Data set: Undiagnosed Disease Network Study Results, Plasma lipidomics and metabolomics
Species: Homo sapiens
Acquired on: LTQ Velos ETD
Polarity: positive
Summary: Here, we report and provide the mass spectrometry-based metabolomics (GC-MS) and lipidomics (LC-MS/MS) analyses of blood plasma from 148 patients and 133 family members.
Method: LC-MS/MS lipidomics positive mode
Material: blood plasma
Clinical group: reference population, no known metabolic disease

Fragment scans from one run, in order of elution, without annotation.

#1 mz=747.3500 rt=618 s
[
445.3378 : 12
461.4113 : 12
503.4059 : 12
515.3799 : 12
517.4841 : 12
547.4136 : 26
559.4391 : 16
567.9420 : 17
573.4489 : 12
590.0320 : 27
617.4583 : 44
659.5293 : 14
673.5912 : 15
687.5609 : 40
688.8940 : 27
689.5764 : 44
712.6323 : 14
728.8616 : 31
729.7111 : 100
730.7701 : 52
738.3249 : 23
739.1885 : 16
]

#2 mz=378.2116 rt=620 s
[
83.1096 : 9
85.1168 : 11
99.0802 : 62
113.1458 : 28
123.0528 : 36
137.1185 : 12
139.0714 : 12
141.0930 : 25
142.1825 : 9
155.1883 : 14
156.9898 : 42
171.1780 : 13
248.2274 : 37
274.2349 : 20
290.2900 : 11
318.1824 : 18
320.2576 : 9
342.6829 : 19
343.3410 : 14
359.2635 : 10
360.2820 : 100
361.3413 : 91
]

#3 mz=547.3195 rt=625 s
[
95.0851 : 85
97.0644 : 100
99.0438 : 69
109.1001 : 87
113.0592 : 68
119.0838 : 55
121.1013 : 93
123.0418 : 83
123.0801 : 84
123.1171 : 68
133.0862 : 93
133.1011 : 79
189.7917 : 57
195.0997 : 65
209.0797 : 88
255.1180 : 63
267.1926 : 65
292.2468 : 52
433.3219 : 58
447.3201 : 55
528.5146 : 81
537.2103 : 58
]

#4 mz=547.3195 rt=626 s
[
169.1037 : 6
243.2741 : 5
335.3592 : 6
361.2759 : 9
401.1718 : 6
415.3882 : 5
417.2525 : 22
426.9844 : 6
459.3720 : 19
471.4118 : 6
485.4451 : 7
487.3604 : 26
488.5770 : 5
489.3605 : 24
501.5774 : 10
503.4097 : 10
511.3990 : 15
512.4354 : 14
528.8246 : 50
529.5509 : 100
530.4418 : 52
538.8624 : 6
]

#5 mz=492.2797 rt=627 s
[
113.1430 : 5
115.0961 : 6
123.0613 : 10
125.1066 : 5
131.0572 : 6
137.0879 : 6
139.1257 : 5
157.1175 : 11
362.2451 : 27
404.3102 : 7
431.3339 : 7
432.2874 : 20
434.2572 : 8
441.2812 : 7
446.5094 : 5
447.3626 : 7
456.2666 : 5
457.2501 : 18
473.4345 : 32
474.4463 : 100
475.2628 : 43
483.3566 : 7
]

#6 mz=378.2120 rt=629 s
[
85.0879 : 11
95.0887 : 13
97.1039 : 40
99.0142 : 57
101.0607 : 17
111.1439 : 26
113.1445 : 48
137.0809 : 11
141.0924 : 28
151.1900 : 8
157.1705 : 37
171.1533 : 13
248.2351 : 35
255.2209 : 7
272.2891 : 10
318.3104 : 30
320.2527 : 14
333.2869 : 10
342.2397 : 8
343.3466 : 21
360.3431 : 100
361.2095 : 87
]

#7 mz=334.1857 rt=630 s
[
96.9910 : 28
99.1083 : 15
109.1497 : 16
111.1275 : 14
113.1092 : 15
115.1408 : 27
123.1494 : 7
141.1490 : 10
149.0866 : 18
155.1837 : 8
157.1108 : 11
167.0616 : 13
169.1550 : 29
171.2139 : 31
204.2218 : 7
215.1885 : 14
256.1941 : 8
274.2588 : 21
299.1725 : 15
306.2593 : 9
316.2584 : 69
317.2390 : 100
]

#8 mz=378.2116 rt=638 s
[
95.1076 : 14
97.0860 : 37
99.1283 : 53
101.0952 : 23
111.1304 : 26
113.1107 : 28
115.0674 : 36
123.1321 : 25
141.1445 : 24
142.1299 : 15
155.1698 : 13
157.1450 : 29
171.1032 : 11
231.0598 : 11
248.1717 : 39
318.1537 : 19
320.3032 : 12
342.4146 : 12
343.1674 : 26
359.2888 : 23
360.3260 : 100
361.1961 : 68
]

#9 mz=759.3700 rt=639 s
[
123.0411 : 10
137.0570 : 10
149.0451 : 5
181.0828 : 8
184.0730 : 100
185.0775 : 8
195.0989 : 9
209.0773 : 5
223.0938 : 5
251.1246 : 5
253.1418 : 8
281.0502 : 9
282.0499 : 8
299.0628 : 10
311.1468 : 6
341.0166 : 5
342.0217 : 5
387.1462 : 6
415.0332 : 5
416.0352 : 5
645.2512 : 31
701.3110 : 58
]

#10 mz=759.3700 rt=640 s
[
184.0444 : 12
281.1539 : 6
282.0879 : 4
399.1931 : 3
429.1764 : 3
430.2085 : 4
441.3127 : 4
503.3231 : 3
504.1707 : 5
505.4079 : 3
527.3900 : 3
571.3816 : 4
627.5466 : 3
629.4863 : 14
671.4684 : 5
699.6036 : 9
701.3890 : 100
713.4971 : 4
724.6672 : 3
740.7168 : 6
741.7305 : 16
742.7155 : 6
]

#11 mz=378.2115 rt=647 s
[
85.0791 : 9
93.0554 : 9
99.0420 : 70
101.0204 : 34
111.0485 : 23
113.1109 : 24
115.1311 : 51
123.0676 : 35
137.1456 : 9
139.0377 : 13
141.1083 : 29
155.1440 : 12
157.1686 : 46
171.1714 : 10
231.0052 : 19
248.2290 : 23
290.2739 : 11
318.0693 : 22
333.2874 : 10
343.2003 : 18
360.3222 : 90
361.1930 : 100
]

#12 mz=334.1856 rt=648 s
[
97.0794 : 40
99.0742 : 17
101.0585 : 24
113.0419 : 19
115.0785 : 18
137.0840 : 8
141.0976 : 10
149.1349 : 19
153.0788 : 7
155.1771 : 13
157.1321 : 30
164.1985 : 5
167.0266 : 23
169.1760 : 28
171.0831 : 30
204.1992 : 17
215.2753 : 12
274.2769 : 12
289.2429 : 6
299.2357 : 15
316.2104 : 61
317.2885 : 100
]

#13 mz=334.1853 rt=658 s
[
97.0848 : 25
99.0388 : 17
101.1104 : 23
109.1272 : 8
113.0887 : 23
115.1275 : 16
123.1631 : 9
131.1213 : 7
149.0846 : 15
155.1633 : 10
157.0769 : 25
167.1298 : 14
171.1270 : 40
187.1371 : 8
204.0878 : 6
215.2112 : 18
271.2842 : 9
274.2140 : 9
288.0692 : 7
299.2618 : 18
316.2168 : 71
317.2241 : 100
]

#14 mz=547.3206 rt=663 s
[
95.0852 : 76
97.0641 : 100
99.0441 : 64
123.0418 : 65
123.0805 : 81
123.1168 : 48
133.0859 : 60
153.0916 : 51
160.9640 : 38
165.0906 : 55
171.0929 : 46
181.0831 : 88
186.9357 : 42
194.9235 : 46
197.0794 : 43
201.9984 : 40
228.1176 : 38
255.1216 : 46
341.1638 : 39
379.7467 : 42
480.4325 : 44
528.5165 : 67
]

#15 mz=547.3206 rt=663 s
[
269.1538 : 5
295.3133 : 7
361.1984 : 4
401.3088 : 4
417.3008 : 17
433.3992 : 4
447.3642 : 6
459.3242 : 11
471.4037 : 6
473.2299 : 8
485.4459 : 5
487.2321 : 25
489.3431 : 12
501.4864 : 4
502.8827 : 5
503.5524 : 6
511.4886 : 13
512.3668 : 8
528.6464 : 28
529.4867 : 100
530.3807 : 45
538.2823 : 5
]

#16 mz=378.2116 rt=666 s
[
97.0694 : 35
99.0771 : 44
101.1189 : 35
113.1318 : 31
115.0788 : 43
123.0579 : 23
137.1753 : 10
139.1766 : 9
141.1474 : 24
155.1853 : 10
157.1711 : 31
231.1511 : 11
248.1722 : 32
253.2745 : 8
290.2389 : 9
315.2845 : 12
318.2964 : 22
319.3048 : 9
321.2665 : 9
343.2993 : 25
360.1382 : 100
361.2473 : 65
]

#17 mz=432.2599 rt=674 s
[
123.1079 : 7
275.2248 : 9
303.2809 : 7
312.3693 : 10
313.3255 : 14
319.1828 : 9
321.0479 : 10
323.1248 : 8
333.2871 : 10
345.3127 : 13
371.4397 : 7
373.2071 : 28
375.3166 : 14
387.2356 : 13
389.3830 : 9
391.2936 : 5
397.3924 : 13
398.3088 : 8
405.3388 : 5
415.4023 : 100
416.2804 : 71
425.1484 : 6
]

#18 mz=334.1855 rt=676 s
[
97.1151 : 23
99.0360 : 13
109.0120 : 18
113.0759 : 8
115.1093 : 13
127.1610 : 8
131.0397 : 11
141.1378 : 10
149.1223 : 19
153.1698 : 7
157.0977 : 23
167.1049 : 11
169.0872 : 21
171.1738 : 28
203.2428 : 7
204.1525 : 12
215.2079 : 11
274.1948 : 17
292.1199 : 7
299.2234 : 12
316.2686 : 55
317.1367 : 100
]

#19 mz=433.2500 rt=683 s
[
123.1194 : 5
127.1169 : 4
171.1366 : 4
229.0835 : 4
289.2572 : 6
311.2790 : 4
319.1190 : 7
321.0565 : 16
323.0035 : 10
333.2931 : 6
345.1575 : 12
373.2102 : 19
374.7288 : 5
375.4486 : 14
387.3939 : 11
388.1877 : 4
389.3539 : 11
397.2223 : 15
398.2189 : 12
414.6581 : 7
415.3873 : 100
416.2946 : 74
]

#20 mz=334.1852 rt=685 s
[
97.1173 : 31
99.0134 : 15
101.0620 : 27
111.1487 : 22
113.0791 : 28
115.1128 : 26
131.0750 : 9
141.1151 : 15
149.0255 : 21
155.1265 : 11
157.0282 : 20
164.0514 : 10
167.1322 : 20
169.1249 : 26
171.1774 : 29
204.2003 : 10
215.0652 : 20
274.3173 : 15
288.3058 : 12
299.1592 : 15
316.2188 : 96
317.1477 : 100
]

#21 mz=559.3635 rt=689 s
[
255.1944 : 13
283.2374 : 9
311.2486 : 15
313.2287 : 9
353.3167 : 7
371.1858 : 10
421.3884 : 9
427.3112 : 10
429.3643 : 20
455.2980 : 8
471.3458 : 13
483.3342 : 8
485.3029 : 13
499.3708 : 28
501.2780 : 27
513.3569 : 10
515.5520 : 9
523.4641 : 16
524.4477 : 13
540.4166 : 18
541.4199 : 100
542.3663 : 44
]

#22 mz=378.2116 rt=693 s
[
97.0239 : 35
101.1405 : 15
111.1284 : 22
113.1268 : 30
115.1484 : 35
123.1370 : 23
125.1502 : 11
139.1503 : 15
141.1573 : 27
142.1139 : 11
157.1255 : 41
195.1629 : 10
231.2229 : 15
248.1657 : 25
290.2714 : 11
301.3290 : 13
318.2245 : 18
319.2792 : 13
343.3084 : 14
359.3105 : 11
360.3440 : 100
361.2179 : 80
]

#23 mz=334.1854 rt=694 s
[
97.0918 : 26
101.0840 : 26
113.0898 : 23
115.0958 : 22
123.1571 : 9
131.1140 : 8
139.1584 : 7
141.0950 : 8
149.1332 : 10
157.1132 : 11
169.1250 : 23
171.1897 : 19
204.1781 : 10
215.1848 : 14
257.1170 : 7
271.2132 : 7
274.2995 : 16
278.1907 : 43
298.2984 : 8
299.2094 : 11
316.1427 : 58
317.1546 : 100
]

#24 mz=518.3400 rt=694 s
[
111.1405 : 1
123.1533 : 1
157.0801 : 1
169.1606 : 1
181.1040 : 1
345.2130 : 2
388.2784 : 2
430.3541 : 1
441.1729 : 3
443.2162 : 1
455.2516 : 2
458.3275 : 1
459.2674 : 1
460.3524 : 2
467.3326 : 1
473.3621 : 1
482.2972 : 2
483.2420 : 9
499.4903 : 2
500.7055 : 25
501.3689 : 100
509.4818 : 2
]

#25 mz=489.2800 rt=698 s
[
283.2244 : 4
317.1585 : 35
327.2145 : 4
335.1357 : 11
359.2052 : 10
375.1800 : 6
377.2206 : 57
401.2206 : 9
415.2249 : 5
421.4394 : 4
428.7717 : 5
429.4337 : 12
431.2273 : 13
439.3713 : 8
443.0901 : 6
445.2367 : 6
453.2820 : 15
454.3152 : 6
457.4389 : 9
471.3210 : 100
472.2661 : 23
480.8660 : 30
]

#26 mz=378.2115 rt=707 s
[
97.1323 : 41
99.0456 : 67
101.1298 : 28
111.1411 : 33
113.1396 : 39
115.1208 : 47
123.1511 : 41
125.0400 : 14
131.1201 : 10
141.1051 : 42
157.1222 : 49
159.1346 : 20
191.2363 : 11
248.0580 : 44
290.3217 : 14
318.2819 : 11
319.2154 : 11
332.3701 : 10
342.2912 : 10
343.2015 : 16
360.3722 : 100
361.2458 : 53
]

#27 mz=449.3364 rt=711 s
[
123.0473 : 6
137.1591 : 4
237.2085 : 5
263.2561 : 4
277.2594 : 4
291.2749 : 4
293.1073 : 4
319.1805 : 9
333.2544 : 4
335.2039 : 9
349.2281 : 9
361.3907 : 12
387.4339 : 7
389.2212 : 23
391.3260 : 16
403.2309 : 9
405.3378 : 8
413.2981 : 14
414.3626 : 7
431.3325 : 100
432.3301 : 29
440.5401 : 5
]

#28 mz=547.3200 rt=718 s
[
211.1998 : 5
295.2837 : 9
341.0647 : 6
359.2815 : 7
373.3304 : 6
417.2981 : 23
431.4378 : 5
433.3293 : 6
443.3200 : 6
445.3042 : 5
459.3554 : 18
487.3591 : 22
489.2655 : 14
501.4281 : 10
503.3692 : 10
510.7707 : 5
511.5438 : 12
512.3685 : 13
515.4940 : 6
528.5186 : 30
529.4656 : 100
530.4308 : 48
]

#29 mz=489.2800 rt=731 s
[
317.2485 : 34
319.2892 : 4
335.1354 : 9
341.2542 : 4
359.2143 : 8
371.2017 : 4
373.3587 : 5
377.1417 : 44
401.3613 : 7
412.4528 : 5
415.4147 : 4
429.3115 : 13
431.2921 : 10
432.2863 : 4
443.5136 : 5
453.4739 : 15
454.3558 : 7
457.5145 : 5
470.5415 : 7
471.4475 : 100
472.3110 : 32
480.8783 : 40
]

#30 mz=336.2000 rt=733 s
[
97.0150 : 7
111.1241 : 4
113.1112 : 4
115.1575 : 5
123.0918 : 5
164.1985 : 4
179.1392 : 4
195.0798 : 4
222.2379 : 9
235.2896 : 4
238.2668 : 5
248.1014 : 6
249.1674 : 4
276.2396 : 6
277.1762 : 7
278.1680 : 5
280.1573 : 4
290.2432 : 9
300.2360 : 6
301.2565 : 45
318.2310 : 65
319.3149 : 100
]

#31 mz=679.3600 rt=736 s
[
307.2344 : 12
433.3784 : 14
465.4453 : 17
491.3859 : 18
493.2965 : 13
507.3622 : 13
521.2658 : 19
547.4736 : 13
549.4107 : 64
561.4620 : 15
565.4470 : 17
579.5316 : 13
591.4021 : 19
605.3925 : 15
618.8586 : 35
619.5706 : 42
620.8215 : 16
621.4559 : 21
623.4127 : 28
660.9690 : 35
661.6498 : 100
662.5219 : 93
]

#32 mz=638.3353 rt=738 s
[
283.2905 : 22
311.2857 : 14
380.3284 : 9
394.3940 : 7
464.4053 : 9
508.2916 : 7
517.2356 : 13
550.5103 : 8
562.4811 : 10
575.4826 : 7
578.3309 : 29
580.4746 : 23
581.3085 : 17
582.3137 : 99
594.3586 : 10
602.5486 : 8
603.5497 : 17
619.7470 : 9
620.5560 : 50
621.4945 : 100
629.4863 : 23
630.3563 : 7
]

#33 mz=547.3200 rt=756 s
[
285.1927 : 8
295.1736 : 7
319.2602 : 5
359.2617 : 6
361.2473 : 6
415.3623 : 11
417.3342 : 27
443.3342 : 7
447.3263 : 7
459.2568 : 17
473.4240 : 8
485.3678 : 7
487.3575 : 21
489.3299 : 18
501.4409 : 7
511.3939 : 9
512.3278 : 10
515.4139 : 10
528.8672 : 53
529.5553 : 100
530.4046 : 60
538.2997 : 6
]

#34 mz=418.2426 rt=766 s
[
85.1067 : 7
123.1496 : 10
127.1073 : 28
149.1069 : 10
249.1627 : 6
275.1447 : 39
293.2567 : 24
305.3204 : 6
331.3395 : 10
358.6816 : 6
359.3829 : 20
361.3451 : 13
363.2164 : 23
373.3270 : 8
375.3360 : 9
377.3751 : 8
383.2961 : 15
384.2758 : 11
400.3293 : 14
401.3134 : 100
402.2460 : 33
410.6853 : 8
]

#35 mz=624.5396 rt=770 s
[
133.0816 : 5
177.1180 : 6
221.1140 : 5
229.1674 : 2
239.2123 : 4
265.2319 : 2
273.2033 : 9
283.2725 : 4
309.2049 : 3
327.2372 : 60
379.2212 : 3
423.4439 : 3
467.3821 : 100
468.0687 : 3
494.4288 : 5
564.3831 : 5
565.2795 : 4
566.4330 : 5
589.4664 : 4
606.4639 : 12
607.5182 : 33
615.3109 : 2
]

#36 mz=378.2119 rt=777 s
[
99.0967 : 70
101.1256 : 26
109.1459 : 15
111.1313 : 24
113.1208 : 29
115.0771 : 34
123.1455 : 33
137.1705 : 20
141.1727 : 25
142.1807 : 15
155.1545 : 17
157.0772 : 35
171.1119 : 15
195.1303 : 14
248.2301 : 38
290.3588 : 18
318.0897 : 23
327.2992 : 19
343.2373 : 27
359.3828 : 30
360.2972 : 100
361.2249 : 82
]

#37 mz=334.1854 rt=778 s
[
97.1183 : 27
99.1100 : 21
101.1201 : 25
109.0838 : 13
111.1221 : 17
113.1195 : 19
115.1094 : 22
124.9991 : 8
139.0726 : 6
149.0895 : 23
153.1120 : 8
157.0726 : 20
167.1726 : 17
169.1166 : 28
171.2160 : 27
215.0193 : 16
257.2642 : 7
274.1621 : 15
275.8395 : 7
299.1794 : 15
316.1626 : 68
317.1630 : 100
]

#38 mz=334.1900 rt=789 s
[
97.0455 : 28
99.0434 : 12
101.0886 : 29
109.1266 : 21
111.0739 : 11
113.0621 : 15
115.0671 : 23
131.1178 : 7
149.0950 : 12
157.1281 : 12
167.1950 : 11
169.1143 : 21
171.0941 : 20
204.1608 : 13
257.0200 : 8
274.2457 : 18
276.1854 : 9
289.2270 : 7
290.0525 : 9
299.1749 : 11
316.2362 : 63
317.2144 : 100
]

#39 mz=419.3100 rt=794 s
[
71.1044 : 12
85.0929 : 30
127.1243 : 94
149.1270 : 10
166.9741 : 4
261.2349 : 6
275.1529 : 100
279.2801 : 4
289.2687 : 7
293.1821 : 38
307.1843 : 3
331.3006 : 6
357.3980 : 4
359.2342 : 11
361.3197 : 5
363.1647 : 14
373.3506 : 5
375.2712 : 5
383.3828 : 6
384.3514 : 3
401.2419 : 58
402.2028 : 18
]

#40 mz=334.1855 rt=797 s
[
97.0981 : 43
109.1279 : 14
111.1317 : 14
115.0562 : 30
123.1169 : 13
131.0758 : 9
141.1868 : 12
145.1201 : 10
149.1824 : 26
167.1303 : 23
169.1151 : 21
171.1843 : 37
204.2002 : 15
215.1899 : 20
274.2500 : 19
276.3023 : 11
278.2156 : 8
288.1476 : 8
298.2170 : 14
299.2502 : 18
316.3363 : 77
317.2433 : 100
]

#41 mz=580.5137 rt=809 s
[
133.1340 : 4
177.0989 : 7
184.0730 : 8
195.2410 : 1
221.2279 : 2
229.2629 : 1
239.2889 : 2
265.2734 : 2
273.3422 : 6
283.2097 : 51
379.3931 : 1
423.3633 : 100
448.9417 : 1
520.5361 : 2
522.4386 : 1
525.3125 : 1
535.6310 : 1
545.3520 : 2
562.4928 : 46
563.5125 : 27
571.9229 : 2
]

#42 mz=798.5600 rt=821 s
[
101.9569 : 1
103.0386 : 2
122.0806 : 2
123.0396 : 2
133.0860 : 2
139.8386 : 2
163.9467 : 1
168.9108 : 2
184.0731 : 100
225.8888 : 1
250.1024 : 2
269.8257 : 1
291.3047 : 1
329.8264 : 1
349.0895 : 2
359.2249 : 1
397.3836 : 4
500.0512 : 2
573.2492 : 2
597.5718 : 2
778.1119 : 2
798.5667 : 13
]

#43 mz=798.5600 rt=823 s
[
184.0574 : 2
668.5069 : 2
738.2112 : 1
738.9617 : 2
739.7109 : 1
740.6108 : 1
762.2694 : 1
763.5306 : 3
780.6516 : 100
781.7484 : 4
]

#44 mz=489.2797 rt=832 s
[
317.2440 : 22
329.2817 : 8
335.2581 : 9
357.3313 : 9
359.2411 : 15
377.1824 : 32
401.2295 : 18
413.3869 : 9
415.2823 : 12
427.3723 : 8
429.3084 : 23
430.1975 : 10
431.3014 : 16
433.3589 : 44
443.4022 : 10
445.2312 : 13
453.3156 : 18
454.2999 : 13
470.7372 : 21
471.4383 : 100
472.3401 : 58
480.8314 : 63
]

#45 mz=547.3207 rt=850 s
[
245.2126 : 6
262.2610 : 8
305.2287 : 5
417.2995 : 24
433.3283 : 6
435.1832 : 6
445.3301 : 8
459.3729 : 12
471.2879 : 5
473.2497 : 7
485.4110 : 8
487.3394 : 28
488.7141 : 6
489.4352 : 17
501.2936 : 9
503.3160 : 6
511.3644 : 9
512.4282 : 14
528.6376 : 31
529.4742 : 100
530.4781 : 46
538.7302 : 11
]

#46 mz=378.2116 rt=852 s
[
97.0490 : 43
99.1043 : 52
101.1116 : 18
109.1218 : 15
113.1165 : 33
114.1259 : 22
115.0038 : 43
123.0761 : 23
139.1493 : 13
141.0410 : 36
155.0109 : 14
157.1196 : 22
171.1604 : 16
248.1291 : 40
290.2017 : 15
304.2004 : 12
318.1866 : 34
319.2408 : 13
343.2049 : 37
359.3547 : 27
360.2631 : 100
361.1459 : 62
]

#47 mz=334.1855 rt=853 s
[
97.1321 : 31
99.1258 : 18
101.0843 : 32
109.0456 : 18
111.1406 : 10
131.1027 : 13
141.1302 : 13
149.1220 : 19
157.1126 : 27
167.1383 : 23
169.1075 : 24
171.1047 : 37
202.1973 : 9
215.1220 : 24
243.2253 : 8
257.1588 : 13
274.2971 : 18
288.3391 : 8
292.0598 : 9
299.3232 : 16
316.2444 : 78
317.2032 : 100
]

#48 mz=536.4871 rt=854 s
[
99.0437 : 1
117.0909 : 1
133.0858 : 94
141.1636 : 1
149.0448 : 1
151.0963 : 11
177.1120 : 21
195.1227 : 12
221.1383 : 2
239.1488 : 100
281.0511 : 2
299.0610 : 2
379.3051 : 4
415.0378 : 1
]

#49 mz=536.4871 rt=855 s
[
133.0362 : 4
177.0877 : 2
221.0999 : 2
239.1158 : 42
273.3018 : 4
280.9791 : 1
377.8928 : 1
379.2846 : 100
476.3104 : 1
477.1920 : 1
501.3430 : 2
503.1189 : 2
518.5463 : 9
519.4271 : 43
527.6711 : 1
]

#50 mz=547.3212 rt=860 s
[
262.2771 : 7
289.2603 : 4
305.3165 : 4
343.2270 : 4
415.2968 : 7
417.3179 : 17
433.3051 : 5
435.5134 : 4
445.3260 : 13
449.1623 : 4
453.3056 : 4
459.3191 : 8
487.3774 : 16
489.3616 : 10
501.3583 : 4
503.4933 : 6
511.4181 : 11
512.4404 : 6
528.6935 : 33
529.5591 : 100
530.4321 : 35
538.4506 : 4
]

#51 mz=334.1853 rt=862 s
[
97.0976 : 26
101.0774 : 34
109.0720 : 18
111.1530 : 10
113.0876 : 24
131.1236 : 7
137.1504 : 7
139.1412 : 8
141.1643 : 8
151.0674 : 6
157.1105 : 17
167.2114 : 15
169.2054 : 36
171.1466 : 35
215.1662 : 16
257.2059 : 7
267.2408 : 9
273.9893 : 9
298.3316 : 9
299.2947 : 26
316.2228 : 74
317.2097 : 100
]

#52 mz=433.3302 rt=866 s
[
85.0948 : 57
99.1056 : 26
127.1135 : 96
141.0993 : 100
149.0053 : 8
167.1349 : 5
274.2615 : 8
275.1469 : 94
289.1518 : 97
293.2082 : 44
307.2231 : 33
313.3471 : 5
320.9331 : 6
323.0278 : 5
333.1829 : 4
371.3512 : 4
373.2351 : 10
375.3076 : 5
397.3108 : 6
398.3193 : 5
415.2809 : 52
416.2730 : 42
]

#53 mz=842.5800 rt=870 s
[
184.0550 : 6
484.5120 : 3
522.2731 : 3
525.5117 : 4
543.2728 : 3
654.6926 : 4
662.5510 : 41
688.5947 : 5
692.8770 : 9
693.7419 : 16
702.5226 : 100
712.4155 : 8
730.8729 : 3
781.0069 : 3
782.7789 : 4
798.3243 : 5
805.6287 : 3
806.8420 : 6
820.8601 : 3
823.7088 : 6
824.7133 : 38
825.6945 : 3
]

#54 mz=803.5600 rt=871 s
[
161.0780 : 3
161.0872 : 2
184.0731 : 16
204.1470 : 3
219.1741 : 100
220.1774 : 84
221.1801 : 15
245.9262 : 2
271.2711 : 2
293.7802 : 3
296.8237 : 2
358.0415 : 2
361.6618 : 2
476.3599 : 3
547.8829 : 3
592.5056 : 3
705.4224 : 3
710.1167 : 3
732.9926 : 2
753.4781 : 2
]

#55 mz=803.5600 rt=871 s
[
203.1094 : 5
204.1153 : 4
219.1554 : 100
220.1463 : 81
221.1317 : 18
503.9013 : 2
505.1860 : 3
560.5378 : 2
561.3821 : 3
562.2798 : 2
617.2634 : 2
618.4178 : 2
673.4427 : 3
674.4319 : 1
728.8970 : 2
729.6456 : 6
730.4606 : 11
743.4101 : 2
783.8532 : 2
784.9056 : 10
785.9660 : 29
786.5836 : 45
]

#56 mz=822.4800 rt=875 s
[
309.2614 : 6
386.2137 : 10
507.3600 : 4
518.4310 : 6
604.3490 : 100
605.2608 : 6
620.4314 : 4
692.4952 : 13
707.3954 : 4
734.7325 : 6
736.8594 : 4
761.4925 : 9
762.5527 : 27
763.6280 : 17
764.5666 : 7
766.5420 : 7
778.6278 : 8
786.5739 : 5
803.8920 : 7
804.6857 : 37
805.7376 : 6
811.0024 : 5
]

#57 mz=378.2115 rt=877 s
[
95.0552 : 24
97.1294 : 29
99.0389 : 50
101.1032 : 24
111.0792 : 27
113.0972 : 45
115.0078 : 43
125.1255 : 11
137.1694 : 14
139.1363 : 19
141.0871 : 28
142.1025 : 19
157.1313 : 56
159.0653 : 14
195.2448 : 14
248.2109 : 38
290.3628 : 17
318.0731 : 17
343.1098 : 28
359.3953 : 27
360.2929 : 100
361.2448 : 85
]

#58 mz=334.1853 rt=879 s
[
97.0551 : 43
99.0869 : 20
101.0223 : 44
109.0733 : 20
111.0759 : 16
113.0858 : 25
115.1547 : 20
123.0902 : 16
131.1129 : 14
141.1625 : 18
149.0867 : 14
157.0815 : 24
167.1065 : 19
169.1781 : 31
171.1841 : 24
203.2203 : 21
215.1117 : 21
274.1592 : 12
298.2742 : 15
299.1699 : 17
316.2441 : 87
317.1726 : 100
]

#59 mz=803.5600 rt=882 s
[
203.1340 : 6
204.1463 : 5
219.1844 : 100
220.1888 : 73
221.1765 : 22
371.2235 : 3
413.3285 : 6
559.3515 : 3
561.4528 : 5
562.3257 : 3
615.5477 : 4
673.6135 : 10
715.4827 : 3
729.4347 : 7
730.5384 : 12
743.5736 : 7
744.8477 : 4
759.6542 : 3
768.5104 : 5
784.5123 : 5
785.6436 : 31
786.6472 : 58
]

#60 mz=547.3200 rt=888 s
[
229.2260 : 5
333.2271 : 4
359.3089 : 4
373.2219 : 5
385.1734 : 4
405.2888 : 4
415.2810 : 5
417.1495 : 20
443.3226 : 4
459.3994 : 9
471.4969 : 5
473.1365 : 8
487.1754 : 17
489.4225 : 13
501.5929 : 6
503.3491 : 4
511.5040 : 12
512.3293 : 6
528.5805 : 16
529.4817 : 100
530.4095 : 40
538.7283 : 6
]

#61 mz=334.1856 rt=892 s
[
97.0669 : 25
99.1221 : 18
101.0975 : 28
109.0588 : 19
111.1013 : 8
113.1260 : 20
131.1105 : 10
141.1338 : 9
149.0394 : 16
155.1737 : 11
157.0864 : 19
165.1212 : 11
167.1123 : 18
169.1489 : 27
171.0787 : 26
187.1458 : 9
215.2188 : 17
241.1695 : 8
274.3172 : 9
299.2217 : 21
316.2810 : 62
317.1683 : 100
]

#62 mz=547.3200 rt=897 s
[
305.2805 : 5
345.0839 : 5
357.2240 : 5
393.2914 : 5
415.2644 : 5
417.3065 : 18
443.2437 : 6
459.3255 : 9
471.3665 : 5
473.2585 : 6
487.2281 : 20
488.7832 : 5
489.3925 : 11
501.4673 : 5
503.4113 : 7
511.4164 : 14
512.2781 : 8
528.5192 : 23
529.3912 : 100
530.3597 : 40
538.3683 : 8
539.0588 : 5
]

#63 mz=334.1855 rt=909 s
[
109.1349 : 16
111.0163 : 14
112.9937 : 26
123.1664 : 14
131.0913 : 9
135.8195 : 7
149.1304 : 12
153.1349 : 12
157.0636 : 17
167.1475 : 7
169.1613 : 22
171.1456 : 38
187.1239 : 8
215.1999 : 14
241.1612 : 8
257.1820 : 9
271.2137 : 7
274.2104 : 12
276.2753 : 7
299.2235 : 17
316.2173 : 62
317.1844 : 100
]
